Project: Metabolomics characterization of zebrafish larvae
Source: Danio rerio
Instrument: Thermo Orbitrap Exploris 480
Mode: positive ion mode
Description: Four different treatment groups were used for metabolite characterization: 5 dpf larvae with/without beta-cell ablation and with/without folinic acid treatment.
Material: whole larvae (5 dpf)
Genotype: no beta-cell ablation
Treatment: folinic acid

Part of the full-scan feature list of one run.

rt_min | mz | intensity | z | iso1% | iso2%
7.93 | 122.081 | 8.3e4 | - | - | -
7.93 | 373.208 | 8.0e4 | - | - | -
7.93 | 223.054 | 7.4e4 | - | - | -
7.95 | 359.193 | 4.4e5 | 1 | 18 | -
7.95 | 364.703 | 2.7e5 | 2 | 45 | -
7.95 | 367.066 | 1.9e5 | - | - | -
7.95 | 82.053 | 1.5e5 | - | - | -
7.95 | 393.250 | 1.1e5 | - | - | -
7.96 | 339.176 | 4.8e5 | 1 | 15 | -
7.96 | 252.109 | 1.6e5 | 1 | 11 | -
7.96 | 294.181 | 1.1e5 | 1 | 24 | -
7.96 | 270.100 | 8.7e4 | - | - | -
7.96 | 387.199 | 8.3e4 | - | - | -
7.96 | 369.061 | 7.9e4 | - | - | -
7.96 | 319.180 | 7.7e4 | - | - | -
7.97 | 304.162 | 5.0e5 | 1 | 12 | -
7.97 | 320.184 | 4.2e5 | - | - | -
7.97 | 170.092 | 3.1e5 | 1 | 9 | -
7.97 | 280.139 | 1.8e5 | 1 | 11 | -
7.97 | 280.128 | 1.5e5 | - | - | -
7.97 | 351.176 | 1.2e5 | 1 | 17 | -
7.97 | 112.051 | 1.1e5 | - | - | -
7.97 | 130.097 | 9.5e4 | - | - | -
7.98 | 108.056 | 3.3e5 | 1 | 5 | -
7.98 | 371.187 | 1.2e5 | - | - | -
7.98 | 391.194 | 7.0e4 | - | - | -
7.99 | 111.055 | 5.6e5 | 1 | 6 | -
7.99 | 377.146 | 1.3e5 | - | - | -
7.99 | 165.088 | 1.0e5 | - | - | -
8.00 | 110.071 | 6.6e5 | 1 | 5 | -
8.00 | 290.184 | 4.6e5 | - | - | -
8.00 | 272.018 | 3.3e5 | - | - | -
8.00 | 157.074 | 2.0e5 | - | - | -
8.00 | 340.198 | 1.8e5 | 1 | 19 | -
8.00 | 274.013 | 1.3e5 | - | - | -
8.00 | 289.180 | 1.1e5 | - | - | -
8.02 | 81.045 | 6.4e5 | - | - | -
8.02 | 140.082 | 1.7e5 | - | - | -
8.02 | 96.068 | 8.2e4 | - | - | -
8.02 | 97.063 | 6.5e4 | - | - | -
8.02 | 100.039 | 6.5e4 | - | - | -
8.03 | 305.228 | 7.9e4 | - | - | -
8.03 | 359.168 | 7.8e4 | - | - | -
8.04 | 284.122 | 7.9e4 | - | - | -
8.04 | 105.104 | 6.7e4 | - | - | -
8.07 | 81.045 | 6.3e5 | - | - | -
8.09 | 100.063 | 3.4e5 | - | - | -
8.09 | 72.068 | 8.4e4 | - | - | -
8.10 | 105.104 | 1.3e5 | - | - | -
8.11 | 230.158 | 9.2e4 | - | - | -
8.11 | 385.726 | 7.2e4 | 2 | 48 | -
8.12 | 104.103 | 3.2e5 | - | - | -
8.12 | 241.130 | 1.8e5 | 1 | 10 | -
8.13 | 104.103 | 4.1e5 | - | - | -
8.13 | 416.420 | 6.9e4 | - | - | -
8.16 | 540.264 | 9.3e4 | - | - | -
8.16 | 276.192 | 8.6e4 | - | - | -
8.17 | 522.203 | 7.3e4 | - | - | -
8.18 | 148.133 | 1.8e5 | - | - | -
8.18 | 261.156 | 1.0e5 | - | - | -
8.19 | 290.183 | 7.2e4 | - | - | -
8.21 | 246.108 | 5.6e5 | - | - | -
8.21 | 269.093 | 3.2e5 | - | - | -
8.21 | 249.107 | 1.2e5 | - | - | -
8.22 | 237.090 | 1.1e5 | 1 | 8 | -
8.22 | 245.105 | 9.6e4 | - | - | -
8.24 | 116.107 | 4.0e5 | 1 | 8 | -
8.24 | 198.114 | 1.4e5 | - | - | -
8.24 | 199.123 | 1.0e5 | - | - | -
8.24 | 104.114 | 7.1e4 | - | - | -
8.24 | 268.090 | 6.6e4 | - | - | -
8.25 | 199.117 | 6.8e5 | - | - | -
8.25 | 239.150 | 4.9e5 | 1 | 14 | -
8.25 | 222.102 | 4.2e5 | - | - | -
8.25 | 182.110 | 8.2e4 | - | - | -
8.25 | 263.106 | 7.0e4 | - | - | -
8.25 | 135.088 | 6.8e4 | - | - | -
8.25 | 238.076 | 6.6e4 | - | - | -
8.26 | 245.057 | 3.3e5 | 1 | 10 | -
8.26 | 368.064 | 1.4e5 | - | - | -
8.26 | 242.642 | 1.3e5 | 2 | 32 | -
8.26 | 248.161 | 9.5e4 | - | - | -
8.28 | 274.188 | 6.6e5 | 1 | 13 | -
8.28 | 260.197 | 6.1e5 | 1 | 13 | -
8.29 | 81.045 | 4.5e5 | - | - | -
8.29 | 100.063 | 3.1e5 | - | - | -
8.29 | 140.082 | 1.3e5 | - | - | -
8.29 | 72.068 | 9.3e4 | - | - | -
8.29 | 83.060 | 8.2e4 | - | - | -
8.29 | 137.082 | 6.5e4 | - | - | -
8.32 | 85.076 | 6.3e5 | - | - | -
8.32 | 90.091 | 1.5e5 | - | - | -
8.34 | 120.102 | 5.3e5 | - | - | -
8.34 | 81.045 | 4.4e5 | - | - | -
8.34 | 156.069 | 8.6e4 | - | - | -
8.35 | 262.151 | 6.4e5 | 1 | 9 | -
8.35 | 428.262 | 1.8e5 | 1 | 22 | -
8.35 | 190.144 | 1.4e5 | 1 | 13 | -
8.35 | 708.337 | 1.0e5 | - | - | -
8.35 | 279.158 | 6.6e4 | - | - | -
